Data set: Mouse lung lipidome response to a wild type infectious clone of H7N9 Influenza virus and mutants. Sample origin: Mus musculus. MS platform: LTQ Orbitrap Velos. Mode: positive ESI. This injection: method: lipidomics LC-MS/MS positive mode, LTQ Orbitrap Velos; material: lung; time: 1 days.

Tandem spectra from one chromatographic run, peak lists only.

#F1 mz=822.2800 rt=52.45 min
{"peaks": [[431.164, 499], [433.070, 395], [505.102, 758], [506.104, 526], [507.073, 608], [744.592, 386], [745.255, 870], [759.295, 670], [762.521, 999], [763.482, 493]]}

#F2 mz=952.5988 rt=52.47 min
{"peaks": [[353.029, 260], [758.667, 250], [806.703, 241], [892.728, 384], [893.710, 599], [906.926, 293], [916.930, 187], [917.592, 282], [934.699, 999], [935.840, 260]]}

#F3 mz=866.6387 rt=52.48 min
{"peaks": [[183.960, 92], [562.310, 60], [681.679, 999], [725.586, 127], [781.596, 250], [784.620, 89], [806.608, 145], [807.631, 119], [808.711, 267], [848.607, 148]]}

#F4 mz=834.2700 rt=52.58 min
{"peaks": [[183.985, 999], [185.007, 70], [354.990, 43], [627.625, 48], [649.556, 225], [747.534, 60], [773.442, 49], [774.551, 142], [775.594, 51], [816.567, 51]]}

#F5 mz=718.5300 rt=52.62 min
{"peaks": [[184.006, 99], [549.556, 61], [575.607, 101], [576.604, 136], [577.540, 999]]}

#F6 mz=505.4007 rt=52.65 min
{"peaks": [[184.097, 172], [281.071, 570], [282.069, 357], [282.998, 948], [343.317, 180], [417.068, 372], [445.344, 178], [460.218, 486], [487.532, 999], [488.339, 375]]}

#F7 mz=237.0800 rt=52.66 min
{"peaks": [[116.968, 986], [134.979, 119], [152.990, 32], [195.036, 999], [237.080, 239]]}

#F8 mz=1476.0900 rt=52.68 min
{"peaks": [[717.679, 470], [718.662, 542], [732.750, 194], [758.568, 899], [759.724, 869], [760.591, 156], [772.742, 256], [941.819, 999], [942.746, 771], [1417.085, 282]]}

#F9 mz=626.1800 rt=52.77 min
{"peaks": [[203.120, 32], [237.028, 270], [269.196, 64], [339.273, 999], [340.253, 200], [577.119, 47], [609.264, 31]]}

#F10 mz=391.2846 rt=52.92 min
{"peaks": [[71.098, 119], [113.084, 319], [148.959, 968], [166.964, 168], [261.044, 203], [279.081, 999], [373.377, 65]]}

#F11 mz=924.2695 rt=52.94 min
{"peaks": [[267.034, 79], [281.038, 83], [341.029, 68], [355.147, 253], [371.198, 152], [429.079, 375], [445.259, 63], [503.003, 76], [864.605, 37], [889.190, 999]]}

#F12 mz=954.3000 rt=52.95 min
{"peaks": [[341.036, 235], [355.112, 999], [357.103, 621], [371.053, 241], [373.182, 352], [429.196, 811], [430.226, 547], [431.213, 691], [890.200, 322], [891.047, 549]]}

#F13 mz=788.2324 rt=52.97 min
{"peaks": [[120.966, 232], [164.009, 351], [184.074, 999], [185.077, 107], [186.078, 68], [339.290, 92], [603.535, 73], [625.520, 180], [647.502, 770], [745.479, 62]]}

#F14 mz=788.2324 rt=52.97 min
{"peaks": [[183.990, 166], [355.097, 63], [371.104, 90], [445.085, 46], [603.596, 243], [647.560, 999], [665.574, 75], [744.760, 55], [745.539, 915], [770.656, 40]]}

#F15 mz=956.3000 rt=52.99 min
{"peaks": [[283.041, 343], [356.117, 379], [357.122, 458], [358.063, 450], [374.142, 382], [430.146, 799], [431.220, 999], [432.080, 786], [433.135, 669], [893.255, 568]]}

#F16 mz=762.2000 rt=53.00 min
{"peaks": [[184.054, 999], [185.041, 379], [355.098, 317], [357.073, 338], [371.103, 405], [372.127, 249], [373.122, 434], [447.130, 312], [621.566, 355], [719.532, 276]]}

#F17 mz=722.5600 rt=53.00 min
{"peaks": [[125.000, 32], [184.074, 999], [185.077, 256], [186.078, 115]]}

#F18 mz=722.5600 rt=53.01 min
{"peaks": [[183.998, 999], [184.989, 295], [185.993, 128], [359.245, 36], [362.232, 169], [364.216, 91], [598.511, 319], [704.538, 45]]}

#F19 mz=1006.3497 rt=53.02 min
{"peaks": [[651.296, 539], [673.518, 612], [808.959, 711], [812.551, 450], [844.774, 485], [930.455, 418], [945.971, 659], [946.877, 902], [949.212, 426], [988.991, 999]]}

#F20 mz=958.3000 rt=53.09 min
{"peaks": [[267.001, 224], [357.067, 437], [373.377, 486], [429.274, 420], [430.259, 393], [431.090, 999], [432.177, 624], [433.166, 317], [895.335, 372], [940.536, 501]]}

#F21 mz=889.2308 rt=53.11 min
{"peaks": [[704.615, 581], [734.812, 236], [804.679, 635], [806.826, 474], [807.587, 999], [829.644, 277], [830.705, 612], [831.626, 291], [870.697, 563], [871.648, 861]]}

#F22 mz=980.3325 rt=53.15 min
{"peaks": [[281.143, 814], [341.053, 469], [355.028, 442], [429.001, 999], [433.943, 513], [503.070, 542], [879.782, 449], [920.671, 727], [961.907, 680], [962.746, 870]]}

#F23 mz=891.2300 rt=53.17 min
{"peaks": [[635.353, 230], [706.683, 945], [806.683, 927], [809.735, 228], [830.653, 203], [831.581, 559], [832.642, 309], [835.573, 999], [872.743, 480], [873.663, 817]]}

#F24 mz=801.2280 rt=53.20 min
{"peaks": [[184.003, 999], [414.388, 105], [659.681, 276], [660.629, 279], [741.661, 292], [742.695, 393], [743.645, 200], [758.632, 119], [782.737, 688], [783.687, 440]]}

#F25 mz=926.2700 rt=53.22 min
{"peaks": [[250.861, 49], [281.033, 69], [355.147, 207], [429.189, 64], [430.099, 213], [431.089, 154], [505.177, 67], [577.293, 55], [890.178, 62], [891.345, 999]]}

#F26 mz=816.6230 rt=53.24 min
{"peaks": [[184.050, 231], [629.635, 33], [630.762, 83], [631.642, 993], [675.604, 999], [676.444, 42], [757.539, 38], [758.636, 333], [773.606, 41], [798.665, 120]]}

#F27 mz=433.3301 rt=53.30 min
{"peaks": [[98.984, 999], [149.023, 460], [151.042, 56], [208.953, 136], [210.950, 191], [343.016, 59], [345.014, 81], [361.027, 87], [362.026, 66], [363.024, 183]]}

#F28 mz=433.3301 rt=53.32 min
{"peaks": [[85.120, 312], [127.073, 627], [141.032, 619], [275.080, 999], [289.079, 926], [293.202, 224], [307.208, 247], [320.931, 457], [322.989, 310], [345.036, 318]]}

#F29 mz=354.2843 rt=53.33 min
{"peaks": [[103.047, 999], [175.056, 729], [266.974, 858], [284.945, 45], [337.224, 359], [338.972, 44]]}

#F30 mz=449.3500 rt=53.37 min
{"peaks": [[99.098, 232], [141.086, 833], [142.102, 664], [289.133, 443], [290.135, 999], [291.131, 967], [308.301, 211], [309.177, 304], [431.455, 412], [433.075, 249]]}

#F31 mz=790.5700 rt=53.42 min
{"peaks": [[184.013, 999], [550.350, 164], [605.569, 351], [649.551, 355]]}

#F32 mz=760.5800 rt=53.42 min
{"peaks": [[183.994, 999], [184.973, 251], [186.010, 108], [355.077, 168], [371.065, 255], [429.162, 44]]}

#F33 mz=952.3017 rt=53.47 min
{"peaks": [[266.995, 160], [281.096, 315], [341.004, 214], [355.124, 495], [371.116, 298], [429.049, 999], [445.199, 130], [503.251, 138], [888.295, 60], [889.360, 386]]}

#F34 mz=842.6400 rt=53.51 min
{"peaks": [[184.059, 59], [655.678, 81], [656.690, 154], [657.632, 999], [659.578, 70], [701.610, 394], [782.597, 83], [783.577, 461], [784.568, 136], [824.637, 149]]}

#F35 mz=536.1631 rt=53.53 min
{"peaks": [[149.045, 561], [167.056, 122], [221.085, 121], [223.064, 118], [281.052, 720], [299.062, 999], [341.019, 83], [344.977, 210], [359.029, 160], [415.037, 421]]}

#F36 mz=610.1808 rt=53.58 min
{"peaks": [[149.045, 155], [184.074, 115], [221.085, 285], [239.095, 130], [281.051, 134], [285.010, 303], [299.062, 190], [355.070, 999], [400.986, 105], [415.038, 85]]}

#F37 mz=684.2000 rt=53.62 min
{"peaks": [[341.014, 176], [355.051, 179], [429.085, 999], [559.494, 135], [560.525, 79], [621.577, 64], [639.588, 37], [665.562, 58], [666.590, 112], [667.532, 42]]}

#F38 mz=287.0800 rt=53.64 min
{"peaks": [[177.028, 999], [178.085, 51], [213.070, 67], [227.133, 184], [242.153, 96], [243.199, 76], [255.273, 65], [269.133, 623], [270.229, 223], [271.031, 104]]}

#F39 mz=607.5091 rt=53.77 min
{"peaks": [[261.297, 48], [267.271, 82], [277.311, 40], [279.244, 999], [280.008, 43], [309.146, 67], [495.304, 71], [551.393, 805], [589.531, 212], [590.535, 87]]}

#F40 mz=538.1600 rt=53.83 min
{"peaks": [[149.045, 688], [281.052, 595], [282.052, 276], [283.049, 678], [299.062, 831], [300.063, 370], [301.060, 941], [361.027, 205], [417.036, 999], [505.107, 221]]}

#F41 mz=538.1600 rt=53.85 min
{"peaks": [[281.028, 86], [282.015, 53], [283.042, 125], [505.132, 388], [521.104, 999], [521.765, 39]]}

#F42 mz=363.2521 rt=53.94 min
{"peaks": [[99.129, 112], [148.914, 83], [247.007, 319], [265.107, 55], [266.241, 999], [345.203, 92]]}

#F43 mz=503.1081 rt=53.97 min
{"peaks": [[149.045, 999], [167.056, 218], [221.085, 172], [239.095, 117], [281.052, 559], [299.062, 800], [341.018, 113], [344.977, 481], [359.030, 186], [415.038, 378]]}

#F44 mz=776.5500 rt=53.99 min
{"peaks": [[385.273, 164], [386.285, 309], [387.294, 220], [390.282, 709], [391.263, 999], [392.261, 543], [605.553, 60], [635.645, 39], [757.583, 52], [758.592, 315]]}

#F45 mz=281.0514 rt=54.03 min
{"peaks": [[165.158, 76], [223.248, 327], [224.176, 212], [225.236, 203], [238.984, 94], [245.259, 513], [253.100, 146], [262.142, 97], [263.166, 999], [264.242, 103]]}

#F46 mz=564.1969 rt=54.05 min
{"peaks": [[346.214, 428], [423.174, 366], [424.212, 201], [461.401, 142], [476.131, 292], [488.416, 162], [519.148, 440], [545.565, 406], [546.562, 999], [547.334, 537]]}

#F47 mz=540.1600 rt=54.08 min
{"peaks": [[149.045, 789], [151.042, 487], [283.049, 764], [284.049, 265], [285.046, 342], [300.062, 266], [301.059, 999], [302.060, 337], [303.057, 441], [419.033, 655]]}

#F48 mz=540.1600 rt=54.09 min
{"peaks": [[283.075, 119], [284.051, 38], [285.089, 50], [507.153, 360], [523.160, 999], [523.799, 38]]}

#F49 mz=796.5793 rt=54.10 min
{"peaks": [[183.976, 554], [412.259, 58], [505.261, 39], [655.532, 226], [673.566, 107], [737.529, 43], [753.513, 999], [754.255, 46]]}

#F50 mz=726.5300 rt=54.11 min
{"peaks": [[361.313, 167], [362.335, 316], [363.314, 230], [364.319, 717], [365.280, 999], [366.224, 533], [708.567, 367]]}

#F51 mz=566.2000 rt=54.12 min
{"peaks": [[184.204, 332], [311.162, 329], [425.346, 288], [503.337, 417], [505.236, 239], [510.403, 274], [521.380, 999], [547.643, 472], [548.470, 849], [549.490, 503]]}

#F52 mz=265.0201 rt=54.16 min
{"peaks": [[109.091, 108], [123.069, 120], [137.156, 106], [167.192, 106], [173.130, 111], [194.969, 108], [207.210, 107], [219.227, 112], [229.241, 157], [247.252, 999]]}

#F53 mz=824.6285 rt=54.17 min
{"peaks": [[183.987, 641], [185.003, 89], [627.581, 127], [639.635, 257], [683.664, 177], [761.617, 89], [764.505, 98], [765.505, 545], [766.610, 999], [806.585, 504]]}

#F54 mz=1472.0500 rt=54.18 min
{"peaks": [[706.592, 676], [707.437, 39], [720.670, 74], [766.620, 999], [780.629, 155], [889.619, 104], [949.693, 58], [971.817, 36], [1279.839, 41], [1413.117, 82]]}

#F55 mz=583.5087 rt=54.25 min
{"peaks": [[203.230, 93], [269.220, 187], [277.336, 86], [279.263, 999], [285.247, 139], [425.477, 62], [491.526, 126], [509.563, 78], [547.611, 59], [565.490, 241]]}

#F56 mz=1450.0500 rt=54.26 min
{"peaks": [[692.641, 381], [716.597, 842], [717.665, 252], [718.594, 233], [732.621, 309], [733.572, 194], [734.649, 999], [758.651, 236], [899.794, 193], [1391.183, 235]]}

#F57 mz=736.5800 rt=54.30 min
{"peaks": [[125.000, 34], [184.074, 999], [185.077, 247], [186.078, 107]]}

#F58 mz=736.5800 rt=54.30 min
{"peaks": [[184.077, 999], [185.053, 281], [186.063, 109]]}

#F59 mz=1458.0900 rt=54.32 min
{"peaks": [[543.425, 87], [636.390, 74], [690.409, 53], [692.633, 999], [706.484, 82], [716.792, 148], [723.471, 221], [742.656, 201], [766.588, 465], [1399.171, 140]]}

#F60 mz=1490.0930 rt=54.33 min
{"peaks": [[697.708, 175], [706.708, 257], [731.796, 330], [732.697, 609], [756.634, 969], [758.612, 999], [759.635, 328], [784.629, 298], [941.711, 335], [942.731, 374]]}

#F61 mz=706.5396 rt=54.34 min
{"peaks": [[183.953, 999], [266.224, 621], [268.316, 38], [420.258, 35]]}

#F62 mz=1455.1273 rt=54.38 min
{"peaks": [[719.713, 144], [720.580, 895], [721.641, 603], [734.716, 808], [735.607, 999], [736.715, 173], [749.754, 175], [904.673, 84], [918.832, 90], [1396.251, 123]]}

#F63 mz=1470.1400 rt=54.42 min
{"peaks": [[734.612, 595], [735.596, 999], [736.585, 570], [748.627, 81], [749.606, 144], [750.585, 85], [918.697, 61], [919.673, 45], [1411.216, 51]]}

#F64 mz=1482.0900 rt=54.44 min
{"peaks": [[716.678, 196], [734.615, 757], [735.668, 718], [736.599, 564], [746.622, 543], [747.652, 956], [748.625, 999], [749.678, 135], [761.616, 140], [1423.240, 160]]}

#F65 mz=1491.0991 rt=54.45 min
{"peaks": [[734.636, 829], [735.457, 43], [748.699, 149], [756.609, 96], [757.672, 171], [758.641, 999], [772.649, 139], [917.717, 44], [941.640, 56], [1433.229, 72]]}

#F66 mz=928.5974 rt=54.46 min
{"peaks": [[301.721, 421], [388.923, 213], [586.480, 403], [610.348, 386], [734.722, 251], [768.719, 218], [868.741, 345], [892.500, 349], [896.628, 554], [910.568, 999]]}

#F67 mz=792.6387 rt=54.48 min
{"peaks": [[183.973, 999], [526.333, 45], [552.354, 50], [607.569, 35], [651.550, 617], [732.552, 43], [733.545, 36], [734.581, 393]]}

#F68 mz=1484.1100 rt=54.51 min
{"peaks": [[718.648, 304], [734.576, 674], [735.677, 234], [736.685, 205], [737.658, 150], [748.629, 384], [749.585, 468], [750.591, 999], [766.555, 300], [768.604, 213]]}

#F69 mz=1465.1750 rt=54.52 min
{"peaks": [[731.657, 582], [734.582, 768], [745.745, 40], [748.620, 88], [917.671, 999]]}

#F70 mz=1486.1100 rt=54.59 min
{"peaks": [[718.629, 575], [720.650, 311], [735.614, 575], [749.751, 290], [750.787, 513], [751.727, 515], [752.618, 323], [768.638, 825], [1119.028, 999], [1119.631, 504]]}

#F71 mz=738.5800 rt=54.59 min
{"peaks": [[125.000, 32], [184.074, 999], [185.077, 446], [186.078, 490], [187.081, 112]]}

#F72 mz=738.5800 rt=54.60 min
{"peaks": [[184.010, 999], [184.993, 545], [186.021, 603], [187.019, 154], [378.323, 35], [679.503, 154]]}

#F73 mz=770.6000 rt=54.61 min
{"peaks": [[183.988, 999], [184.966, 277], [185.939, 88], [629.560, 92], [647.544, 32], [711.524, 142], [727.489, 300]]}

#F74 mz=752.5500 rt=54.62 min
{"peaks": [[362.311, 227], [364.212, 580], [365.200, 708], [366.206, 339], [388.274, 361], [389.240, 256], [390.246, 553], [391.233, 999], [392.243, 531], [734.559, 824]]}

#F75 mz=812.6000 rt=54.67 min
{"peaks": [[184.018, 637], [184.994, 181], [186.126, 73], [262.134, 53], [341.369, 31], [627.572, 999], [753.562, 42], [794.645, 43]]}

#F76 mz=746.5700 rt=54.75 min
{"peaks": [[183.976, 999], [386.202, 60], [481.220, 33], [605.615, 131], [623.573, 69], [687.524, 85], [703.481, 804], [746.575, 32]]}

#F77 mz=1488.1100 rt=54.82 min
{"peaks": [[694.828, 130], [695.644, 146], [697.662, 183], [748.758, 141], [753.695, 242], [754.631, 578], [756.682, 436], [757.638, 100], [1120.688, 999], [1121.540, 898]]}

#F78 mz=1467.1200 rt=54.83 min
{"peaks": [[732.598, 945], [733.623, 909], [734.659, 999], [735.641, 941], [746.600, 132], [747.606, 152], [748.661, 134], [749.648, 170], [918.728, 206], [1408.116, 145]]}

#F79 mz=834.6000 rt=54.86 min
{"peaks": [[184.011, 999], [340.999, 79], [355.050, 165], [371.070, 147], [429.148, 142], [445.146, 171], [560.298, 87], [774.651, 280], [775.565, 127], [816.522, 84]]}

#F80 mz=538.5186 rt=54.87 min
{"peaks": [[149.045, 273], [184.073, 999], [281.052, 165], [282.052, 93], [283.049, 161], [299.062, 230], [300.063, 87], [301.060, 246], [346.975, 100], [417.036, 196]]}

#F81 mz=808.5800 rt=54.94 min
{"peaks": [[184.018, 999], [184.916, 46], [623.684, 67], [624.667, 41], [667.609, 36], [748.604, 221], [749.603, 140], [750.612, 78], [790.661, 50]]}

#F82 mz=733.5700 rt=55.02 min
{"peaks": [[184.028, 999], [185.066, 100]]}

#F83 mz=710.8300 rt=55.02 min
{"peaks": [[118.050, 140], [184.073, 355], [185.077, 42], [252.269, 70], [264.269, 999], [282.280, 77], [518.535, 39], [530.530, 65], [532.543, 68], [548.541, 61]]}

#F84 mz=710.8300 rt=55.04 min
{"peaks": [[183.968, 117], [264.223, 702], [530.501, 999], [532.641, 120], [548.567, 307], [586.456, 90], [587.608, 119], [665.582, 172], [692.590, 103], [693.630, 101]]}

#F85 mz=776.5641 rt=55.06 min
{"peaks": [[184.040, 37], [387.371, 407], [388.323, 117], [389.446, 57], [390.308, 999], [391.252, 46], [635.586, 130], [758.594, 180]]}

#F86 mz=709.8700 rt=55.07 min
{"peaks": [[125.000, 37], [184.073, 999], [185.077, 281], [186.077, 183], [266.284, 48], [267.287, 65], [268.291, 48], [291.287, 36], [292.301, 104], [293.304, 109]]}

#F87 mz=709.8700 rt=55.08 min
{"peaks": [[183.979, 999], [186.065, 170], [264.204, 273], [530.523, 576], [548.518, 307], [585.502, 203], [651.525, 160], [664.547, 298], [691.516, 508], [692.542, 456]]}

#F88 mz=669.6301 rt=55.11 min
{"peaks": [[184.160, 220], [237.259, 170], [484.506, 149], [545.573, 240], [571.643, 183], [609.323, 171], [613.463, 214], [624.341, 469], [651.539, 999], [652.667, 466]]}

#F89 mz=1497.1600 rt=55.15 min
{"peaks": [[734.643, 434], [735.626, 862], [736.630, 826], [737.619, 345], [760.650, 433], [761.639, 999], [762.639, 910], [763.623, 411], [775.663, 143], [776.637, 155]]}

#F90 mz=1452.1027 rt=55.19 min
{"peaks": [[717.922, 100], [718.595, 999], [731.832, 63], [732.636, 134], [734.556, 593], [735.440, 49], [736.630, 84], [748.692, 104], [917.656, 50], [1393.010, 44]]}

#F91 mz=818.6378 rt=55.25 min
{"peaks": [[184.058, 140], [633.708, 97], [677.600, 595], [758.602, 50], [759.654, 92], [760.656, 999], [800.709, 38]]}

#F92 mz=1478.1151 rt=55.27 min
{"peaks": [[718.630, 190], [734.591, 555], [735.521, 43], [743.791, 48], [744.719, 999], [748.675, 77], [758.604, 101], [760.634, 84], [917.754, 62], [927.846, 37]]}

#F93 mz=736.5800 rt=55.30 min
{"peaks": [[184.074, 999], [185.077, 248], [186.078, 102]]}

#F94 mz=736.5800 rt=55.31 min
{"peaks": [[184.022, 999], [185.005, 341], [185.991, 129]]}

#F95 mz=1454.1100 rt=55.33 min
{"peaks": [[718.739, 160], [719.642, 324], [720.712, 748], [732.669, 89], [734.655, 999], [735.598, 121], [748.586, 141], [760.700, 80], [903.510, 63], [1395.286, 84]]}

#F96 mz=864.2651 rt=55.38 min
{"peaks": [[104.107, 396], [146.982, 340], [184.073, 999], [207.998, 80], [237.079, 146], [285.010, 113], [355.071, 250], [577.522, 150], [599.505, 290], [723.485, 231]]}

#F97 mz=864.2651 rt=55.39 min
{"peaks": [[281.043, 155], [355.044, 949], [371.083, 222], [429.103, 237], [445.109, 267], [503.120, 319], [577.159, 188], [782.649, 425], [815.171, 999], [829.197, 243]]}

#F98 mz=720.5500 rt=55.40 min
{"peaks": [[183.987, 194], [551.537, 278], [577.541, 105], [578.571, 156], [579.526, 999], [580.215, 40]]}

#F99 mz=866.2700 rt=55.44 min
{"peaks": [[355.185, 388], [356.098, 206], [357.176, 386], [430.135, 154], [431.184, 195], [505.122, 117], [579.329, 112], [816.531, 245], [817.315, 999], [831.319, 250]]}

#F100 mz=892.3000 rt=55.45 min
{"peaks": [[281.003, 165], [341.009, 109], [355.018, 999], [371.049, 181], [429.117, 297], [445.062, 190], [503.069, 325], [577.082, 133], [815.132, 506], [829.195, 198]]}

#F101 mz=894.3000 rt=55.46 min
{"peaks": [[355.119, 999], [356.034, 492], [357.030, 629], [431.131, 235], [446.208, 211], [503.146, 205], [505.090, 302], [579.156, 244], [817.223, 821], [831.297, 388]]}

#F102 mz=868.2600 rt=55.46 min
{"peaks": [[355.070, 245], [356.122, 174], [357.086, 407], [358.089, 211], [359.075, 116], [507.222, 142], [580.137, 132], [818.335, 210], [819.216, 999], [833.229, 287]]}

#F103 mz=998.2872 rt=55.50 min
{"peaks": [[281.029, 110], [341.021, 109], [355.035, 230], [356.076, 184], [429.184, 200], [430.096, 228], [445.053, 152], [503.193, 251], [963.384, 285], [964.263, 999]]}

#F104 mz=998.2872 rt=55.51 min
{"peaks": [[281.023, 112], [340.981, 109], [355.019, 266], [371.006, 161], [429.046, 549], [445.095, 146], [503.093, 443], [724.981, 61], [962.370, 235], [963.226, 999]]}

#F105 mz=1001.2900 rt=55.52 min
{"peaks": [[281.124, 90], [357.121, 77], [429.189, 137], [430.135, 124], [431.190, 132], [432.102, 115], [503.199, 104], [505.133, 96], [506.118, 141], [966.126, 999]]}

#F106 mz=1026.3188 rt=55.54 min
{"peaks": [[281.147, 599], [325.097, 99], [341.009, 349], [355.134, 578], [371.095, 357], [429.101, 999], [445.220, 345], [503.186, 824], [963.214, 384], [1007.829, 99]]}

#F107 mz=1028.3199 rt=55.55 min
{"peaks": [[281.085, 650], [282.053, 704], [355.123, 908], [357.026, 447], [371.168, 502], [429.128, 825], [430.056, 698], [431.110, 666], [505.200, 548], [965.353, 999]]}

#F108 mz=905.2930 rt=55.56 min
{"peaks": [[504.444, 604], [626.324, 449], [635.736, 999], [638.170, 417], [649.596, 508], [760.611, 533], [842.178, 427], [847.744, 410], [849.472, 468], [886.774, 472]]}

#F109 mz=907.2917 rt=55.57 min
{"peaks": [[342.143, 381], [355.202, 541], [429.151, 648], [430.112, 367], [730.098, 370], [742.016, 338], [760.689, 545], [847.605, 391], [862.531, 707], [889.744, 999]]}

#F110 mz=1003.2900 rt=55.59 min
{"peaks": [[357.183, 21], [431.147, 46], [432.189, 31], [433.114, 21], [504.384, 27], [506.180, 16], [508.216, 17], [967.609, 41], [968.243, 146], [1003.282, 999]]}

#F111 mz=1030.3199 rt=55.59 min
{"peaks": [[283.068, 407], [356.151, 357], [358.019, 300], [429.069, 367], [431.181, 999], [432.150, 267], [447.144, 395], [503.168, 448], [505.197, 508], [967.422, 492]]}

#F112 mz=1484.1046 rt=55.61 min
{"peaks": [[734.474, 597], [747.663, 290], [748.712, 574], [749.771, 687], [750.732, 999], [762.688, 231], [764.536, 194], [802.479, 259], [835.623, 170], [1343.199, 145]]}

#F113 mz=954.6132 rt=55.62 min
{"peaks": [[261.006, 142], [506.459, 224], [570.459, 211], [609.610, 174], [641.139, 215], [698.739, 296], [760.802, 195], [833.233, 158], [895.777, 143], [936.819, 999]]}

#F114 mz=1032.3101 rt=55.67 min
{"peaks": [[357.220, 675], [373.086, 472], [431.223, 330], [433.188, 657], [505.168, 427], [506.215, 662], [507.152, 619], [952.598, 395], [968.741, 420], [969.344, 999]]}

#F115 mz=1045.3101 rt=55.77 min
{"peaks": [[528.121, 346], [734.639, 312], [781.526, 605], [787.795, 370], [898.302, 326], [986.898, 520], [1027.039, 999], [1027.889, 685], [1028.982, 936], [1030.298, 417]]}

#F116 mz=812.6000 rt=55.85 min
{"peaks": [[183.985, 999], [185.018, 200], [186.006, 50], [627.565, 90], [671.660, 34]]}

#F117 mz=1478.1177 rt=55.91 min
{"peaks": [[719.674, 247], [720.664, 767], [734.639, 754], [735.714, 257], [744.681, 284], [745.736, 462], [746.738, 685], [748.616, 204], [760.608, 999], [761.736, 198]]}

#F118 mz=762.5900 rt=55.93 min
{"peaks": [[184.041, 999], [184.999, 273], [186.005, 107]]}
